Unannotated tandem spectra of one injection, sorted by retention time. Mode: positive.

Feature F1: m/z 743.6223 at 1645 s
727.490, 42; 726.402, 67; 725.557, 78; 724.946, 44; 707.218, 100; 701.264, 60; 700.419, 31; 697.140, 59; 685.576, 76; 672.167, 46; 670.275, 41; 664.077, 39; 613.334, 32; 584.149, 41; 554.530, 46; 489.122, 71; 406.317, 35; 335.219, 33

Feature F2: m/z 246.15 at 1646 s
231.165, 36; 229.011, 25; 228.077, 100; 217.957, 40; 216.007, 13; 214.974, 11; 205.237, 10; 204.071, 25; 203.028, 18; 202.148, 28; 201.117, 10; 200.203, 24; 189.996, 18; 188.160, 13; 186.936, 17; 186.080, 33; 162.140, 12; 160.033, 14

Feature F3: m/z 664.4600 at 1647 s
647.167, 2; 646.229, 5; 621.195, 3; 608.212, 100; 607.165, 45; 552.222, 36; 551.161, 19; 496.221, 3

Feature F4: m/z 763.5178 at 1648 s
763.521, 96; 745.600, 80; 745.000, 76; 735.236, 58; 720.325, 40; 719.723, 100; 683.264, 53; 678.599, 42; 659.548, 40; 635.408, 60; 627.782, 48; 619.509, 70; 617.229, 60; 608.142, 36; 559.529, 45; 441.986, 54; 438.187, 50; 406.122, 38

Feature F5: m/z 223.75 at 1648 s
207.114, 26; 206.068, 100; 205.055, 89; 196.185, 20; 195.075, 23; 182.994, 49; 182.172, 33; 180.981, 24; 180.066, 18; 179.003, 22; 178.170, 29; 177.021, 19; 168.083, 21; 165.020, 39; 164.045, 31; 163.041, 18; 152.935, 15; 151.097, 12

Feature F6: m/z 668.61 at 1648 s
651.286, 67; 650.630, 39; 650.027, 100; 627.467, 23; 625.376, 42; 622.147, 18; 619.671, 20; 555.172, 28; 549.129, 24; 527.342, 21; 506.324, 24; 485.486, 18; 383.074, 23; 369.320, 42; 361.268, 21; 357.176, 38; 322.667, 20; 267.236, 25

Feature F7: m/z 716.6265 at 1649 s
699.280, 100; 698.396, 86; 697.875, 42; 688.764, 22; 681.283, 51; 680.451, 31; 676.989, 39; 673.863, 40; 673.158, 26; 672.261, 33; 658.668, 24; 657.203, 33; 613.227, 34; 601.402, 26; 586.286, 39; 570.207, 61; 548.166, 33; 415.165, 45

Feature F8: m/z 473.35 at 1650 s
456.141, 39; 455.154, 62; 446.272, 9; 445.216, 6; 443.225, 7; 437.192, 7; 431.190, 100; 430.299, 28; 429.276, 19; 428.227, 9; 427.187, 5; 415.160, 8; 413.202, 82; 411.291, 7; 400.345, 5; 388.022, 7; 386.315, 5; 345.227, 8

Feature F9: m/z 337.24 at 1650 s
328.099, 8; 322.195, 13; 320.121, 46; 319.142, 100; 310.183, 15; 309.100, 21; 302.180, 9; 301.218, 7; 296.177, 8; 295.083, 11; 293.213, 20; 292.200, 20; 291.201, 10; 278.973, 17; 278.157, 23; 277.057, 10; 276.227, 10; 250.302, 7

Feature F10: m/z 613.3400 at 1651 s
596.251, 64; 595.311, 100; 594.519, 33; 585.445, 15; 577.318, 38; 570.112, 16; 569.220, 87; 568.228, 20; 567.490, 20; 564.250, 20; 553.120, 20; 538.422, 23; 488.167, 24; 456.366, 20; 392.946, 20; 335.391, 24; 325.123, 16; 317.312, 19

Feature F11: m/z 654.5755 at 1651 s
637.630, 15; 637.090, 29; 636.332, 100; 610.589, 15; 595.344, 15; 592.916, 26; 569.220, 16; 559.307, 18; 554.303, 14; 526.303, 17; 511.197, 14; 462.178, 15; 389.230, 25; 384.373, 21; 383.390, 20; 341.313, 15; 314.303, 17; 201.121, 18

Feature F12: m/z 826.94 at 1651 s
809.625, 100; 809.017, 55; 808.395, 61; 790.566, 60; 783.409, 97; 782.581, 61; 765.082, 51; 754.574, 39; 696.070, 46; 686.414, 42; 664.090, 59; 635.605, 69; 557.460, 45; 501.157, 82; 480.883, 43; 403.302, 51; 332.389, 39; 267.155, 44

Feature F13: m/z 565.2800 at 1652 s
548.270, 41; 547.262, 100; 546.264, 20; 537.220, 26; 532.797, 13; 529.204, 23; 522.434, 14; 521.293, 17; 520.272, 19; 519.267, 17; 511.299, 8; 503.150, 10; 493.258, 8; 465.055, 10; 433.358, 10; 393.413, 11; 389.307, 10; 386.321, 9

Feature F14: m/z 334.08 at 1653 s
317.195, 22; 316.111, 100; 315.177, 50; 306.163, 30; 305.037, 18; 292.097, 9; 291.217, 10; 290.103, 21; 289.056, 19; 288.176, 29; 287.028, 13; 277.091, 8; 276.093, 8; 274.962, 10; 274.167, 16; 272.130, 15; 271.090, 7; 263.209, 7

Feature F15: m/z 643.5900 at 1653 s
626.638, 14; 626.008, 40; 625.159, 100; 607.378, 21; 602.453, 12; 600.378, 11; 599.222, 12; 597.129, 31; 595.664, 11; 583.450, 13; 582.311, 22; 515.406, 12; 481.294, 11; 469.250, 10; 423.112, 13; 345.270, 12; 294.259, 16; 289.223, 12

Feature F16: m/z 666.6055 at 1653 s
650.042, 100; 649.206, 95; 637.272, 32; 631.465, 58; 624.204, 45; 623.459, 47; 622.385, 44; 609.201, 47; 607.371, 86; 596.310, 41; 593.325, 37; 540.265, 50; 536.155, 34; 522.374, 33; 521.172, 66; 513.221, 38; 507.321, 58; 345.231, 37

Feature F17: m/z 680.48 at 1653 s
663.394, 100; 662.351, 78; 661.216, 14; 644.022, 20; 636.214, 17; 622.238, 30; 620.534, 24; 616.431, 15; 593.268, 28; 576.389, 14; 553.310, 21; 534.215, 20; 509.241, 25; 507.203, 15; 505.117, 27; 448.905, 22; 413.195, 14; 395.754, 18

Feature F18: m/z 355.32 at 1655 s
338.096, 13; 337.169, 22; 332.001, 20; 331.031, 26; 328.152, 4; 327.149, 6; 319.135, 4; 314.176, 84; 313.215, 100; 312.156, 5; 311.216, 5; 310.206, 3; 309.236, 2; 296.247, 9; 295.203, 11; 294.037, 2

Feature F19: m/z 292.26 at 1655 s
277.107, 5; 275.047, 22; 274.046, 48; 265.132, 9; 264.143, 9; 262.833, 4; 256.107, 5; 251.029, 4; 250.110, 4; 249.205, 9; 248.202, 6; 247.084, 6; 246.216, 11; 234.117, 4; 233.008, 7; 232.136, 8; 219.139, 100; 206.190, 4

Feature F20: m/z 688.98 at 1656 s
671.254, 100; 670.505, 36; 669.996, 24; 660.419, 15; 653.195, 20; 646.482, 13; 645.343, 21; 643.214, 22; 633.670, 15; 630.269, 17; 628.486, 12; 619.680, 15; 561.369, 16; 560.604, 17; 483.324, 14; 421.222, 14; 340.993, 22; 271.230, 16

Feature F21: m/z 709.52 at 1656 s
692.192, 10; 691.349, 13; 681.271, 3; 673.355, 3; 667.011, 3; 666.272, 5; 665.361, 5; 664.297, 100; 663.269, 13; 641.395, 5; 619.963, 3; 608.193, 8; 607.590, 8; 437.262, 4; 397.371, 3; 361.188, 4; 345.077, 3; 339.281, 3

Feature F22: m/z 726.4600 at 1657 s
708.379, 100; 690.241, 14; 682.973, 16; 667.532, 13; 646.460, 18; 641.637, 12; 621.985, 14; 593.995, 16; 568.463, 18; 523.995, 11; 473.421, 12; 472.149, 24; 450.219, 10; 449.161, 46; 431.940, 12; 431.068, 98; 374.091, 12; 331.399, 13

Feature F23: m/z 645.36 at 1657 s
628.297, 34; 627.335, 100; 626.462, 32; 615.617, 13; 613.486, 20; 602.370, 17; 601.293, 29; 600.626, 20; 598.936, 12; 585.253, 16; 577.172, 14; 566.458, 17; 563.197, 17; 517.123, 14; 515.346, 16; 399.253, 12; 369.231, 37; 347.192, 12

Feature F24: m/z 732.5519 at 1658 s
717.832, 22; 715.784, 23; 715.161, 34; 714.318, 100; 696.453, 26; 688.391, 74; 686.181, 27; 673.266, 28; 672.485, 24; 663.990, 38; 660.443, 41; 544.038, 23; 479.383, 20; 390.015, 25; 373.097, 39; 351.217, 20; 350.277, 19; 333.306, 31

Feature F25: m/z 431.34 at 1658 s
414.274, 19; 413.248, 100; 403.159, 10; 395.225, 8; 390.293, 3; 389.300, 4; 388.163, 6; 387.219, 13; 386.240, 5; 385.157, 8; 373.147, 6; 372.097, 5; 371.304, 8; 369.249, 6; 363.008, 3; 349.241, 4; 294.945, 4; 292.269, 3

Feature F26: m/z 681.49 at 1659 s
664.261, 100; 663.279, 85; 662.528, 65; 653.370, 31; 637.177, 31; 635.219, 32; 624.882, 20; 623.512, 36; 621.521, 22; 569.300, 28; 553.326, 19; 543.124, 20; 526.202, 18; 454.465, 34; 451.065, 19; 394.239, 18; 375.282, 23; 369.333, 20

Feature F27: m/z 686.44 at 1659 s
669.239, 86; 668.344, 100; 667.478, 74; 643.009, 22; 642.400, 41; 639.481, 18; 629.350, 20; 627.855, 21; 626.401, 55; 596.281, 19; 589.351, 31; 559.366, 23; 544.444, 20; 543.371, 25; 430.415, 21; 398.305, 23; 348.290, 19; 297.126, 18

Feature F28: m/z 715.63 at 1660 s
697.894, 36; 697.133, 100; 696.550, 22; 687.194, 18; 680.661, 24; 679.520, 29; 659.281, 21; 657.554, 80; 630.390, 25; 595.491, 27; 587.373, 24; 569.419, 48; 560.287, 23; 534.947, 18; 525.241, 18; 469.153, 25; 440.321, 15; 423.094, 20

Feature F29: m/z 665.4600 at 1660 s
648.176, 4; 647.311, 12; 646.639, 4; 623.526, 3; 621.287, 7; 609.269, 100; 608.343, 58; 607.227, 7; 605.938, 3; 605.087, 4; 553.182, 43; 552.241, 23; 551.231, 4; 521.008, 3; 505.410, 3; 496.983, 2; 491.407, 3; 477.540, 3

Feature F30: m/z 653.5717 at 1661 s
636.273, 47; 635.424, 100; 634.904, 34; 625.402, 33; 618.434, 26; 617.074, 43; 610.177, 59; 609.421, 62; 607.481, 19; 593.169, 32; 565.250, 20; 528.268, 23; 526.123, 23; 461.411, 20; 401.288, 25; 389.245, 34; 383.283, 52; 283.291, 51

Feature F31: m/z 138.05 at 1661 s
129.174, 22; 122.966, 12; 122.121, 8; 121.090, 38; 119.936, 54; 111.031, 7; 109.980, 21; 109.063, 12; 103.074, 25; 96.870, 100; 95.940, 91; 83.114, 8; 81.049, 9; 68.941, 10; 56.004, 14

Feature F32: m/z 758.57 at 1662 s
741.303, 20; 740.465, 100; 726.703, 16; 722.429, 22; 714.196, 23; 712.447, 50; 698.478, 22; 696.388, 20; 643.211, 16; 631.623, 23; 612.285, 23; 609.017, 17; 508.326, 27; 502.441, 27; 478.306, 16; 461.158, 21; 415.037, 17; 282.876, 23

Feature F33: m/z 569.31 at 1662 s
552.251, 17; 551.276, 100; 550.294, 13; 541.199, 12; 538.895, 10; 532.918, 11; 525.195, 33; 523.146, 15; 510.413, 9; 507.178, 12; 498.288, 9; 485.296, 10; 467.368, 10; 455.252, 7; 441.348, 9; 437.359, 8; 401.294, 12; 354.155, 9

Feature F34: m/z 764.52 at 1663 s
747.195, 50; 746.487, 100; 728.287, 31; 723.160, 38; 720.311, 73; 717.905, 37; 700.427, 34; 642.157, 30; 637.373, 32; 636.808, 35; 614.479, 44; 602.288, 40; 507.146, 47; 474.213, 44; 452.174, 30; 442.956, 48; 436.252, 30; 427.140, 38

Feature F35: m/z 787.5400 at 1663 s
769.462, 12; 740.768, 5; 729.486, 6; 727.956, 4; 707.921, 6; 683.184, 8; 664.170, 100; 663.184, 7; 659.389, 8; 608.516, 12; 527.204, 5; 522.416, 3; 507.223, 3; 480.492, 3; 478.996, 3; 461.200, 3; 411.275, 4; 404.079, 4

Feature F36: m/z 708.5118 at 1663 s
690.391, 8; 663.288, 100; 607.307, 18

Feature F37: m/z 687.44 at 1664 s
670.216, 20; 669.251, 100; 668.614, 25; 651.227, 17; 646.078, 17; 643.529, 24; 641.050, 24; 629.306, 15; 628.437, 15; 626.916, 34; 617.277, 23; 559.495, 14; 475.329, 17; 371.289, 20; 365.349, 15; 345.172, 26; 304.953, 15; 288.026, 20

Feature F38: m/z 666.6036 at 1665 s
649.265, 40; 648.299, 42; 638.387, 13; 625.396, 12; 623.272, 11; 620.635, 9; 610.280, 100; 609.245, 34; 607.037, 16; 605.203, 10; 602.400, 20; 569.738, 11; 554.190, 14; 553.213, 34; 507.305, 10; 463.319, 11; 409.115, 16; 320.281, 13

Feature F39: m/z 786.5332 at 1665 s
768.260, 3; 758.736, 4; 744.501, 3; 723.488, 2; 719.062, 3; 709.097, 3; 663.380, 100; 658.404, 2; 630.292, 2; 628.512, 2; 625.834, 3; 622.525, 2; 607.296, 11; 450.426, 3; 419.112, 4

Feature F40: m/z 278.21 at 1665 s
261.179, 30; 260.168, 100; 251.207, 9; 250.111, 31; 246.243, 7; 235.199, 13; 234.225, 11; 232.067, 17; 220.137, 13; 219.166, 38; 218.132, 12; 217.244, 7; 208.191, 11; 204.019, 8; 193.985, 7; 178.164, 9; 174.124, 9; 164.128, 9

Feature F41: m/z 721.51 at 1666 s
703.204, 100; 684.200, 29; 676.897, 32; 663.105, 29; 647.832, 32; 641.255, 38; 593.062, 29; 563.159, 26; 536.186, 25; 531.357, 26; 517.205, 24; 465.327, 34; 444.008, 27; 427.340, 24; 424.054, 27; 390.695, 29; 387.311, 41; 383.171, 29

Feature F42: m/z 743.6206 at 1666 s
727.792, 21; 725.975, 80; 725.200, 100; 714.167, 18; 711.288, 24; 701.395, 31; 700.326, 24; 699.391, 41; 687.198, 22; 683.470, 19; 654.886, 22; 616.250, 19; 615.017, 32; 606.760, 23; 569.237, 23; 528.160, 26; 489.553, 23; 389.924, 19

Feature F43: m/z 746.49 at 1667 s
729.461, 5; 728.703, 7; 728.065, 30; 716.275, 5; 703.349, 8; 701.115, 14; 688.758, 9; 688.049, 4; 678.393, 4; 663.326, 100; 658.366, 6; 629.102, 7; 617.499, 6; 524.385, 6; 430.292, 6; 424.011, 5; 397.036, 7; 379.185, 5

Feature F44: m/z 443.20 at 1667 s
426.261, 25; 425.180, 100; 424.207, 33; 415.274, 17; 414.305, 10; 413.242, 10; 407.275, 15; 406.209, 9; 401.103, 15; 400.307, 12; 399.175, 27; 397.260, 20; 385.060, 11; 384.149, 13; 369.085, 8; 364.245, 15; 363.266, 46; 142.839, 21

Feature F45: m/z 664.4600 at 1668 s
646.366, 3; 608.202, 100; 607.275, 80; 552.274, 48; 551.245, 29; 496.310, 4; 495.307, 3

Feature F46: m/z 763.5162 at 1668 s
745.364, 100; 720.124, 44; 719.374, 39; 717.154, 61; 695.406, 19; 665.119, 30; 664.018, 26; 663.143, 47; 653.380, 20; 647.307, 37; 635.419, 25; 509.204, 51; 507.402, 25; 487.258, 27; 449.014, 26; 443.117, 28; 434.238, 26; 389.221, 21

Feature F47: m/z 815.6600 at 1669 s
797.380, 21; 779.761, 11; 773.488, 79; 771.481, 18; 759.513, 10; 757.405, 100; 743.002, 16; 725.247, 51; 695.572, 29; 687.391, 9; 665.714, 11; 501.344, 16; 489.173, 11; 388.474, 10; 359.401, 11; 353.291, 12; 329.013, 14; 311.169, 16

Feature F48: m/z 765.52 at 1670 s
747.460, 43; 746.824, 31; 729.026, 38; 721.413, 53; 715.641, 23; 703.436, 100; 681.259, 23; 661.443, 25; 637.265, 22; 615.157, 23; 601.277, 24; 551.383, 23; 446.144, 29; 443.358, 26; 430.089, 55; 427.311, 22; 312.081, 30; 264.979, 27

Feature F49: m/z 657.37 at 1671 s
640.277, 56; 639.376, 100; 630.248, 26; 629.165, 33; 625.675, 18; 614.439, 35; 613.802, 23; 600.309, 25; 598.274, 28; 585.368, 40; 577.486, 29; 555.480, 21; 543.187, 19; 521.173, 23; 458.120, 18; 453.371, 31; 266.158, 19; 236.027, 20

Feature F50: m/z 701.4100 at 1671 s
684.125, 16; 683.263, 100; 664.960, 21; 657.383, 40; 656.501, 17; 655.123, 32; 641.318, 42; 602.334, 14; 564.436, 18; 539.389, 16; 536.575, 14; 532.324, 24; 502.729, 15; 445.139, 19; 441.078, 15; 416.218, 16; 401.171, 16; 369.221, 20

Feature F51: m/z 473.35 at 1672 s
456.129, 27; 455.227, 61; 454.054, 4; 445.363, 7; 441.134, 5; 437.206, 5; 431.286, 100; 430.694, 9; 430.136, 20; 429.246, 10; 428.322, 8; 417.200, 7; 415.258, 5; 414.193, 5; 413.238, 84; 391.138, 5; 385.227, 8; 345.047, 5

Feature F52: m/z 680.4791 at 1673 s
663.352, 100; 662.540, 54; 661.889, 53; 649.414, 15; 643.498, 33; 637.367, 19; 636.540, 53; 634.429, 29; 620.640, 19; 553.436, 21; 552.263, 16; 521.514, 18; 491.263, 21; 441.185, 19; 433.328, 18; 421.659, 18; 347.221, 16; 338.146, 16

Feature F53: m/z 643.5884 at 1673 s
626.271, 55; 625.287, 100; 616.321, 13; 613.269, 13; 607.620, 25; 607.081, 15; 599.354, 56; 585.529, 18; 582.158, 28; 581.446, 19; 557.207, 13; 534.413, 13; 517.191, 17; 499.055, 13; 448.436, 13; 397.112, 13; 281.030, 15; 266.025, 15

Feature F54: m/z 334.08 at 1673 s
317.084, 17; 316.202, 100; 315.062, 66; 306.127, 56; 305.093, 29; 291.131, 22; 290.192, 28; 289.061, 20; 288.140, 51; 287.205, 19; 273.216, 20; 271.116, 15

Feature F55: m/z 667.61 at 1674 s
650.029, 73; 649.137, 100; 640.187, 35; 624.053, 47; 623.383, 46; 622.436, 20; 620.993, 39; 611.394, 26; 610.794, 24; 609.989, 24; 608.233, 26; 607.203, 49; 580.582, 21; 559.092, 23; 539.503, 26; 528.138, 31; 432.378, 25; 339.094, 26

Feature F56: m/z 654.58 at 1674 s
636.914, 54; 636.032, 100; 626.616, 26; 610.179, 38; 595.390, 55; 569.275, 34; 552.230, 29; 530.266, 26; 527.416, 66; 493.925, 37; 491.457, 35; 444.311, 26; 390.411, 25; 384.107, 33; 383.339, 98; 357.961, 29; 340.999, 25; 339.094, 25

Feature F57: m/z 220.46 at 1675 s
205.047, 16; 204.086, 48; 203.034, 100; 202.103, 93; 193.055, 18; 192.110, 34; 191.018, 13; 190.018, 14; 178.998, 30; 178.070, 33; 177.084, 26; 176.028, 29; 163.995, 19; 162.989, 15; 162.077, 20; 150.950, 16; 150.058, 17; 147.957, 14

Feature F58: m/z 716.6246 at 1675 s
699.307, 71; 698.326, 100; 687.416, 20; 684.304, 15; 681.200, 22; 672.528, 17; 670.187, 17; 658.202, 20; 654.411, 16; 648.790, 16; 589.447, 20; 580.023, 16; 519.459, 18; 510.093, 15; 480.155, 16; 427.755, 16; 412.030, 20; 403.312, 22

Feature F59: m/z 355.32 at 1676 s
338.170, 3; 337.088, 7; 332.031, 14; 331.094, 27; 314.184, 63; 313.196, 100; 312.193, 2; 296.202, 5; 295.247, 7; 128.953, 3

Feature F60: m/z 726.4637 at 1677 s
708.213, 40; 707.456, 11; 698.461, 9; 690.487, 15; 682.016, 13; 668.113, 7; 589.935, 11; 539.407, 11; 516.307, 7; 493.382, 15; 473.330, 8; 448.840, 18; 447.285, 10; 445.054, 16; 432.209, 26; 431.094, 100; 401.100, 7; 348.134, 8

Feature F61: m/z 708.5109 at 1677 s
692.296, 3; 691.368, 7; 690.824, 3; 665.415, 5; 664.331, 100; 663.352, 16; 608.182, 17; 607.299, 4; 581.452, 7; 549.248, 3; 456.374, 2; 438.174, 2; 357.294, 2

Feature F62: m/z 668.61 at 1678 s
651.130, 38; 650.449, 100; 641.403, 35; 632.125, 24; 625.326, 27; 622.067, 28; 609.354, 16; 600.379, 22; 597.611, 20; 565.337, 16; 540.249, 27; 531.813, 17; 524.916, 17; 518.740, 15; 507.312, 19; 462.867, 15; 430.130, 18; 420.200, 16

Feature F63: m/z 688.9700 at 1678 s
672.103, 30; 671.189, 100; 670.475, 82; 669.961, 39; 653.201, 63; 644.336, 72; 642.416, 41; 630.505, 20; 628.413, 21; 609.045, 19; 605.283, 19; 561.180, 37; 531.396, 32; 484.264, 56; 416.347, 28; 343.823, 24; 316.880, 19; 311.224, 33

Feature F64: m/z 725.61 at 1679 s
708.073, 31; 707.163, 51; 697.309, 43; 689.382, 21; 682.980, 20; 682.371, 17; 681.464, 26; 680.078, 17; 679.244, 41; 654.350, 23; 640.210, 16; 597.626, 28; 585.426, 15; 579.619, 15; 449.248, 19; 431.211, 100; 430.705, 40; 343.210, 14

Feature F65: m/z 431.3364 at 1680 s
415.941, 3; 414.137, 19; 413.214, 100; 404.102, 6; 403.312, 7; 400.132, 3; 395.092, 5; 390.116, 3; 389.142, 5; 388.181, 7; 387.122, 7; 386.332, 8; 372.149, 3; 371.295, 7; 370.265, 4; 369.326, 3; 362.738, 5; 358.262, 2

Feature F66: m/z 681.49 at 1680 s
672.368, 31; 664.718, 43; 664.197, 97; 663.343, 100; 662.220, 18; 645.306, 42; 637.525, 28; 635.335, 25; 623.549, 24; 621.848, 18; 620.303, 19; 594.961, 28; 583.350, 30; 571.510, 31; 553.344, 18; 537.058, 29; 397.163, 21; 369.128, 39

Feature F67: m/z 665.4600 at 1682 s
665.454, 9; 648.186, 3; 647.269, 5; 646.547, 3; 622.272, 3; 621.332, 3; 618.565, 2; 609.395, 100; 608.350, 76; 607.357, 10; 585.456, 2; 553.200, 31; 552.159, 34; 551.400, 5; 505.233, 4; 502.974, 3

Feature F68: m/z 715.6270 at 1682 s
698.404, 56; 697.350, 100; 678.930, 21; 671.318, 70; 658.497, 25; 657.096, 33; 655.429, 27; 613.773, 21; 595.378, 33; 587.554, 34; 539.074, 45; 487.419, 25; 477.259, 29; 434.231, 27; 406.996, 23; 390.127, 45; 371.282, 21; 369.129, 21

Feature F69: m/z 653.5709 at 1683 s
636.038, 89; 635.319, 100; 625.576, 20; 617.521, 32; 612.130, 17; 609.099, 19; 607.246, 22; 595.550, 18; 415.046, 19; 389.354, 19; 388.754, 24; 383.185, 49; 371.158, 27; 369.368, 31; 355.315, 34; 327.239, 20; 289.362, 22; 200.953, 17

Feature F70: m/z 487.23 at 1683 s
470.190, 14; 469.151, 56; 468.235, 21; 459.236, 19; 458.377, 8; 451.049, 8; 444.990, 13; 444.126, 11; 443.107, 14; 442.060, 11; 441.151, 12; 427.370, 10; 407.220, 25; 383.193, 11; 368.336, 20; 367.316, 100; 359.198, 7; 341.161, 8

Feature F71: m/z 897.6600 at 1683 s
878.936, 56; 865.117, 41; 861.297, 82; 851.301, 79; 815.304, 86; 769.437, 95; 693.463, 43; 651.587, 39; 648.070, 43; 625.476, 45; 587.817, 97; 551.090, 49; 536.150, 39; 507.050, 100; 496.126, 61; 423.933, 87; 418.403, 39; 403.138, 58

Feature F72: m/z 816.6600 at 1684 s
798.227, 47; 780.662, 36; 774.568, 45; 772.341, 17; 758.403, 100; 757.475, 50; 754.787, 28; 726.580, 57; 655.245, 19; 544.443, 16; 527.380, 17; 524.220, 25; 514.904, 17; 494.390, 21; 455.178, 23; 446.170, 18; 421.503, 22; 359.895, 18

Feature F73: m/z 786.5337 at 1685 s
769.625, 4; 759.777, 3; 751.325, 3; 745.471, 4; 729.647, 3; 719.308, 3; 664.249, 100; 663.250, 17; 659.626, 9; 657.264, 7; 641.190, 3; 640.165, 3; 609.486, 3; 608.603, 12; 608.102, 6; 551.339, 3; 382.890, 3; 381.330, 3

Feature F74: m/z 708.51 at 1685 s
690.326, 4; 663.815, 4; 663.236, 100; 607.256, 16

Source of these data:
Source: Spheciospongia vesparium
Instrument: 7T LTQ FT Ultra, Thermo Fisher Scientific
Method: reverse phase LC, positive ESI, FT-ICR
Material: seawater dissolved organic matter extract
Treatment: exhalent seawater
Setting: near-shore hard bottom reef
Title: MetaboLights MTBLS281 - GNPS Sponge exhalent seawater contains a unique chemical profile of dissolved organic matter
